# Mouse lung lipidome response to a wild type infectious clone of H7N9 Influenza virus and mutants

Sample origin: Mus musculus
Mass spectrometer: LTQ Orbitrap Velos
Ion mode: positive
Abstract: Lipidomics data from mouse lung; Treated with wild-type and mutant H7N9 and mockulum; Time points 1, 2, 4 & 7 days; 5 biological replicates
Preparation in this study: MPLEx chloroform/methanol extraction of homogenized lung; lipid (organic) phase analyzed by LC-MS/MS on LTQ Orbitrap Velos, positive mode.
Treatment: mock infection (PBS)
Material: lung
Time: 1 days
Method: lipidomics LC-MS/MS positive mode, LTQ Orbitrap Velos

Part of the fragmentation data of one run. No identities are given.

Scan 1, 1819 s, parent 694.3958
509.5150 = 0.28; 551.5946 = 0.35; 562.3048 = 0.12; 579.9203 = 0.10; 621.3737 = 1.00; 631.5554 = 0.22; 634.1633 = 0.09; 675.7615 = 0.12; 676.5613 = 0.24; 677.5559 = 0.11

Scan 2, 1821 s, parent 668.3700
224.0537 = 0.08; 280.1173 = 0.09; 434.1559 = 0.11; 435.1600 = 0.15; 454.1236 = 0.12; 455.1245 = 0.10; 510.1856 = 0.18; 511.1891 = 0.31; 622.3112 = 0.12; 623.3136 = 1.00

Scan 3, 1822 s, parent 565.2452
215.0996 = 0.04; 241.1839 = 0.04; 271.2017 = 0.10; 279.0921 = 0.06; 335.2115 = 0.18; 453.1280 = 0.07; 509.2202 = 1.00; 509.8738 = 0.05

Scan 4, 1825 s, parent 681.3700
496.4582 = 0.08; 500.5456 = 0.10; 501.5220 = 0.08; 617.5467 = 0.08; 621.4521 = 0.99; 622.3977 = 1.00; 624.4320 = 0.09; 635.7062 = 0.10; 662.6602 = 0.11; 663.5583 = 0.40

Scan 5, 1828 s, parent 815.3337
116.9675 = 0.72; 124.9990 = 0.04; 184.0723 = 0.91; 185.0757 = 0.04; 195.0349 = 1.00; 685.2314 = 0.04

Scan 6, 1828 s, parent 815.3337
183.9996 = 0.15; 194.9122 = 1.00; 629.6016 = 0.51; 630.6683 = 0.59; 634.5076 = 0.05; 674.5405 = 0.09; 675.5051 = 0.04; 771.5144 = 0.05; 796.6200 = 0.12; 797.6200 = 0.10

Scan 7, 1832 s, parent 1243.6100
565.3900 = 0.07; 621.3629 = 0.52; 622.5060 = 1.00; 623.5758 = 0.25; 959.0358 = 0.05; 1085.7227 = 0.05; 1156.9023 = 0.05; 1187.6509 = 0.08; 1207.8328 = 0.05; 1226.1537 = 0.08

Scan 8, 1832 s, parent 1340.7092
719.3364 = 0.82; 720.3779 = 1.00; 830.4407 = 0.04; 888.7141 = 0.04; 1056.3566 = 0.04; 1207.8807 = 0.04; 1215.1023 = 0.09; 1269.5537 = 0.05; 1322.3595 = 0.08; 1323.4097 = 0.04

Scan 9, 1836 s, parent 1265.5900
643.3398 = 0.64; 644.3277 = 1.00; 645.2930 = 0.60

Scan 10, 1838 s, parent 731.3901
184.0723 = 1.00; 185.0770 = 0.04; 205.1427 = 0.03; 219.1720 = 0.05; 338.2435 = 0.03; 453.1016 = 0.05; 481.2784 = 0.20; 509.1692 = 0.07; 510.1739 = 0.04; 667.1489 = 0.03

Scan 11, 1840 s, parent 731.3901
183.9277 = 0.37; 367.3017 = 0.07; 481.2668 = 1.00; 546.6073 = 0.14; 590.4769 = 0.10; 621.4113 = 0.09; 633.5870 = 0.48; 643.4526 = 0.10; 699.5681 = 0.10; 713.3318 = 0.36

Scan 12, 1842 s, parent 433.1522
215.1090 = 0.07; 223.0641 = 0.06; 244.9930 = 0.10; 279.1341 = 0.20; 321.0643 = 0.26; 377.1340 = 1.00; 433.1509 = 0.12

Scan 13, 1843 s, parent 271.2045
121.0416 = 0.06; 159.0829 = 0.41; 187.1289 = 0.05; 213.1410 = 0.04; 215.1200 = 1.00; 229.2007 = 0.03; 253.2978 = 0.11; 254.2973 = 0.03

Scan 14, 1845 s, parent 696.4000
511.4486 = 0.28; 597.6055 = 0.07; 598.6641 = 0.06; 621.3863 = 1.00; 622.5234 = 0.11; 623.4207 = 0.14; 638.4775 = 0.07; 640.6899 = 0.12; 651.6085 = 0.10; 678.6707 = 0.25

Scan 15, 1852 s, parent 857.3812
503.2129 = 0.09; 597.6451 = 0.08; 654.6671 = 0.07; 672.6143 = 0.45; 752.6985 = 0.07; 769.6034 = 0.36; 770.5181 = 1.00; 801.5802 = 0.17; 821.5437 = 0.14; 839.6274 = 0.25

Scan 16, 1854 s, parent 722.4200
537.3920 = 0.15; 579.6157 = 0.09; 621.5333 = 0.17; 622.3948 = 0.40; 623.4607 = 1.00; 624.4097 = 0.07; 659.2896 = 0.07; 677.4126 = 0.09; 704.6021 = 0.30; 705.6473 = 0.24

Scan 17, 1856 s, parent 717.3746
184.0147 = 0.08; 532.5273 = 0.07; 579.9055 = 0.10; 619.5933 = 1.00; 620.5245 = 0.08; 657.2126 = 0.10; 659.4407 = 0.18; 660.4814 = 0.10; 661.4729 = 0.18; 699.5686 = 0.36

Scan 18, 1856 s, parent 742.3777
120.0335 = 0.06; 138.1517 = 0.06; 184.0723 = 0.37; 369.1845 = 0.13; 543.1891 = 0.26; 599.2506 = 0.92; 644.5295 = 0.12; 655.3113 = 1.00; 660.2848 = 0.10; 684.2318 = 0.23

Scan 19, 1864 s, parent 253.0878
151.1070 = 0.07; 169.0212 = 0.11; 179.0534 = 0.06; 193.1108 = 0.11; 195.0045 = 0.56; 197.1002 = 0.07; 207.2143 = 0.21; 211.0028 = 0.87; 217.1944 = 0.20; 235.1427 = 1.00

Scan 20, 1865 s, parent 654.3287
448.2693 = 0.03; 469.5080 = 0.05; 581.3470 = 0.03; 591.5050 = 0.06; 594.5699 = 0.03; 598.3215 = 0.09; 636.3444 = 0.13; 637.3274 = 1.00; 638.3607 = 0.04

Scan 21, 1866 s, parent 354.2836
103.0399 = 1.00; 175.0230 = 0.77; 267.0450 = 0.03; 309.2262 = 0.03; 336.3807 = 0.09; 337.2075 = 0.32

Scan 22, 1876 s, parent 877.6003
219.0520 = 0.27; 364.1462 = 0.26; 396.1631 = 0.40; 470.1847 = 0.60; 558.2446 = 0.33; 576.2783 = 1.00; 614.4400 = 0.11; 632.3837 = 0.41; 688.4139 = 0.23; 772.5575 = 0.15

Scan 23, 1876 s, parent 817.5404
163.1110 = 0.24; 184.0723 = 0.36; 185.0760 = 0.03; 219.1732 = 1.00; 337.2726 = 0.04; 457.2292 = 0.03

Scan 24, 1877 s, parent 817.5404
183.9860 = 0.03; 219.1270 = 0.08; 457.2497 = 0.05; 481.2866 = 0.07; 576.2763 = 0.76; 631.7998 = 0.15; 632.4320 = 1.00; 687.7878 = 0.04; 688.4440 = 0.18; 799.6494 = 0.05

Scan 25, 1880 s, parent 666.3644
223.0507 = 0.04; 271.2046 = 0.07; 279.1133 = 0.10; 335.1754 = 0.10; 433.1519 = 0.06; 453.1209 = 0.09; 509.1825 = 0.43; 565.2456 = 0.11; 621.3077 = 1.00

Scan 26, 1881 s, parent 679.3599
494.4607 = 0.23; 561.0002 = 0.16; 615.5374 = 0.15; 617.5140 = 0.22; 619.5751 = 0.30; 633.6741 = 0.19; 634.6641 = 0.15; 660.7557 = 0.71; 661.6393 = 1.00; 662.5972 = 0.35

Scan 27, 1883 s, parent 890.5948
363.4218 = 0.23; 606.3031 = 0.20; 705.6642 = 1.00; 754.6425 = 0.20; 771.6354 = 0.54; 803.6219 = 0.85; 817.7931 = 0.25; 831.7733 = 0.18; 872.6143 = 0.70; 890.6040 = 0.52

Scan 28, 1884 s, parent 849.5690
163.1109 = 0.19; 219.1731 = 1.00; 336.1900 = 0.48; 346.1742 = 0.04; 364.1848 = 0.26; 396.2110 = 0.04; 470.2256 = 0.12; 498.2928 = 0.09; 554.3557 = 0.07; 660.3976 = 0.07

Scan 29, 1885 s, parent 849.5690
219.1183 = 0.27; 396.1713 = 0.48; 470.2265 = 0.42; 558.2810 = 1.00; 576.2747 = 0.93; 614.3494 = 0.64; 632.2948 = 0.62; 688.3409 = 0.34; 776.4756 = 0.59; 832.6213 = 0.43

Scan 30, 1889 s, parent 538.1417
281.0232 = 0.08; 283.0623 = 0.10; 492.5531 = 0.04; 493.4767 = 0.07; 505.1658 = 0.40; 519.6637 = 0.03; 520.5308 = 0.13; 521.2056 = 1.00

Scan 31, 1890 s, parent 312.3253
152.1953 = 0.08; 183.1787 = 0.16; 227.0468 = 0.10; 252.0618 = 0.13; 254.1225 = 0.09; 255.2032 = 0.10; 267.2753 = 0.52; 276.3459 = 0.20; 294.2982 = 1.00; 295.2737 = 0.52

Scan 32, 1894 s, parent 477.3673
394.9975 = 0.09; 403.2665 = 0.10; 417.2562 = 0.19; 419.3173 = 0.16; 421.1480 = 0.22; 432.3546 = 0.11; 435.4905 = 0.12; 445.4277 = 0.10; 459.3297 = 1.00; 460.3445 = 0.29

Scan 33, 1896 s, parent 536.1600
149.0441 = 0.45; 221.0832 = 0.11; 223.0622 = 0.11; 281.0498 = 0.78; 299.0604 = 1.00; 341.0162 = 0.10; 344.9742 = 0.13; 359.0269 = 0.16; 415.0347 = 0.63; 503.1051 = 0.10

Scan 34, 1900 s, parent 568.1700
463.3636 = 0.03; 481.3160 = 0.07; 487.4480 = 0.03; 505.3452 = 0.13; 522.2671 = 0.15; 523.1889 = 1.00; 549.7682 = 0.03; 550.5500 = 0.09; 551.3835 = 0.07

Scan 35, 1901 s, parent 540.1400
283.0950 = 0.09; 435.3496 = 0.10; 477.4420 = 0.57; 482.3115 = 0.09; 494.4655 = 0.12; 495.4732 = 0.35; 507.1884 = 0.24; 521.7994 = 0.12; 522.6270 = 0.39; 523.3074 = 1.00

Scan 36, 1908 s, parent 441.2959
269.2126 = 0.67; 283.2551 = 0.71; 301.2155 = 0.43; 315.1475 = 0.93; 381.2481 = 0.53; 384.3740 = 0.36; 385.3377 = 0.56; 395.3279 = 0.38; 396.3329 = 0.60; 423.3928 = 1.00

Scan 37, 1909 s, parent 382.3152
103.0316 = 1.00; 175.1380 = 0.45; 222.2640 = 0.03; 322.1003 = 0.07; 337.2744 = 0.24; 340.2334 = 0.04; 346.2106 = 0.06; 364.3368 = 0.41; 365.3643 = 0.11

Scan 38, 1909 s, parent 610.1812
149.0441 = 0.50; 221.0831 = 0.57; 239.0934 = 0.33; 281.0498 = 0.34; 285.0082 = 1.00; 299.0603 = 0.43; 344.9741 = 0.17; 355.0682 = 0.98; 400.9827 = 0.27; 418.9932 = 0.19

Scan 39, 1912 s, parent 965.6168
627.8047 = 0.28; 738.4747 = 0.31; 853.3352 = 0.26; 878.9590 = 0.34; 880.6844 = 1.00; 895.3678 = 0.38; 902.8163 = 0.33; 907.6843 = 0.39; 917.5129 = 0.31; 947.9095 = 0.92

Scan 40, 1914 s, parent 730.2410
206.9332 = 0.08; 223.0203 = 0.18; 281.0195 = 0.12; 296.9902 = 0.17; 355.0358 = 0.38; 371.0440 = 0.61; 429.0926 = 1.00; 445.0823 = 0.87; 519.1778 = 0.09; 667.0864 = 0.40

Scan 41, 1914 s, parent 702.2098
223.0654 = 0.14; 281.1097 = 0.18; 297.0327 = 0.15; 355.1001 = 0.19; 371.0577 = 0.55; 429.1706 = 0.76; 445.1110 = 0.96; 667.0582 = 1.00; 684.4617 = 0.34; 685.4275 = 0.21

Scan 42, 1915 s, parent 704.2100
184.0563 = 0.54; 371.1218 = 0.34; 373.0876 = 0.25; 430.0499 = 0.22; 431.1692 = 0.64; 445.1895 = 0.30; 446.1255 = 0.38; 447.1437 = 0.85; 669.1247 = 1.00; 686.7672 = 0.22

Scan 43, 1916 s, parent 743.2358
184.0285 = 0.55; 559.5048 = 0.32; 603.4253 = 0.27; 645.7189 = 0.23; 646.7456 = 0.30; 684.6024 = 0.22; 685.5687 = 0.62; 725.6953 = 0.31; 726.7766 = 1.00; 727.6130 = 0.27

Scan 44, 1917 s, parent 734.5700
184.0663 = 1.00; 357.0519 = 0.05; 373.1000 = 0.08; 431.1295 = 0.09; 432.1212 = 0.06; 433.1711 = 0.09; 447.1429 = 0.12; 448.1790 = 0.07; 449.1568 = 0.11; 671.1469 = 0.12

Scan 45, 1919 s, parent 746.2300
184.0193 = 1.00; 561.4810 = 0.08; 603.6519 = 0.09; 605.5762 = 0.24; 648.5752 = 0.11; 686.3837 = 0.15; 701.6510 = 0.08; 710.5636 = 0.10; 728.6016 = 0.38; 729.5812 = 0.14

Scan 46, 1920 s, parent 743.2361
195.0104 = 0.49; 439.2886 = 0.53; 527.4070 = 0.68; 569.4478 = 0.49; 588.5409 = 0.49; 626.3956 = 0.53; 644.7080 = 0.83; 683.4540 = 0.53; 724.4768 = 0.46; 725.5979 = 1.00

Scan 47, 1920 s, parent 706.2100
184.0018 = 1.00; 431.1701 = 0.17; 432.0935 = 0.09; 447.0080 = 0.25; 448.2701 = 0.10; 449.1772 = 0.16; 661.5522 = 0.10; 670.5687 = 0.26; 671.3105 = 0.43; 688.4446 = 0.26

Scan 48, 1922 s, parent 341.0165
281.2906 = 0.18; 283.0995 = 0.07; 285.2637 = 0.08; 299.2066 = 0.07; 304.2543 = 0.07; 305.2895 = 0.49; 322.2967 = 0.18; 323.2885 = 1.00; 324.8416 = 0.61; 325.9735 = 0.20

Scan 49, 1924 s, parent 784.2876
184.0213 = 0.69; 421.3349 = 0.41; 577.6008 = 0.21; 599.6390 = 1.00; 643.6461 = 0.52; 686.6924 = 0.19; 697.5912 = 0.24; 724.6061 = 0.30; 725.6892 = 0.37; 766.6974 = 0.61

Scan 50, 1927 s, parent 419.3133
85.1197 = 0.21; 113.0903 = 0.12; 127.1007 = 0.58; 141.0809 = 0.17; 148.9934 = 0.05; 261.1109 = 0.18; 275.1136 = 1.00; 279.1350 = 0.06; 289.1027 = 0.22; 293.1599 = 0.21

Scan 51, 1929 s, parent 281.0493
165.0878 = 0.06; 207.0857 = 0.07; 221.0276 = 0.29; 223.0890 = 0.06; 235.1348 = 0.10; 245.2452 = 0.29; 253.2359 = 0.07; 262.1472 = 0.06; 263.1288 = 1.00; 264.1721 = 0.14

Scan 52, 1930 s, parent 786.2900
184.0191 = 0.50; 207.9908 = 0.11; 364.3340 = 0.10; 601.6188 = 1.00; 644.5952 = 0.10; 645.5874 = 0.11; 726.6781 = 0.09; 728.6738 = 0.09; 767.7877 = 0.15; 768.6876 = 0.16

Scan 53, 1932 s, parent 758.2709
183.9844 = 1.00; 280.9987 = 0.67; 340.9502 = 0.13; 355.1050 = 0.12; 429.1014 = 0.38; 503.1794 = 0.62; 617.6434 = 0.20; 698.4569 = 0.51; 699.4906 = 0.16; 740.6459 = 0.23

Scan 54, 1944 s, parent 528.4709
353.3105 = 0.34; 447.3823 = 0.17; 456.2694 = 0.14; 465.3960 = 0.78; 468.5392 = 0.20; 470.4418 = 0.66; 483.2623 = 1.00; 493.4536 = 0.20; 510.4347 = 0.70; 511.4324 = 0.93

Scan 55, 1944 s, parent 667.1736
184.0721 = 0.11; 223.0504 = 0.11; 224.0514 = 0.11; 279.1133 = 0.15; 433.1505 = 0.12; 434.1539 = 0.19; 454.1239 = 0.21; 509.1807 = 0.23; 510.1858 = 0.40; 622.3101 = 1.00

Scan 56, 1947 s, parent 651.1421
341.3653 = 0.47; 355.2832 = 0.31; 466.4663 = 0.31; 591.3059 = 0.52; 593.5291 = 0.35; 595.4023 = 0.48; 605.6447 = 0.74; 615.5257 = 0.36; 632.6801 = 0.69; 633.5302 = 1.00

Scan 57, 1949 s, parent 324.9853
153.0799 = 0.05; 225.1451 = 0.05; 237.1959 = 0.10; 265.1191 = 0.12; 267.2219 = 0.11; 268.1299 = 0.12; 269.1677 = 0.08; 279.2040 = 0.14; 282.3228 = 0.06; 307.2704 = 1.00

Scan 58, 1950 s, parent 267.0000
123.1497 = 0.11; 155.1134 = 0.11; 169.1907 = 0.24; 207.1828 = 0.17; 211.1154 = 0.22; 221.1859 = 0.13; 231.2340 = 0.19; 239.2178 = 0.11; 248.2518 = 0.17; 249.2833 = 1.00

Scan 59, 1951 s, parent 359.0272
269.0738 = 0.29; 270.0684 = 0.11; 271.1866 = 0.32; 296.2801 = 0.23; 298.3463 = 0.12; 299.1676 = 0.11; 313.2359 = 0.21; 314.2075 = 0.74; 341.3026 = 1.00; 342.1996 = 0.42

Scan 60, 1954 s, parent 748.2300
183.9790 = 0.58; 185.0620 = 0.05; 364.3673 = 0.12; 463.3205 = 0.08; 563.6294 = 0.05; 649.6464 = 0.06; 650.6610 = 0.08; 729.8041 = 0.05; 730.6162 = 1.00; 731.8820 = 0.05
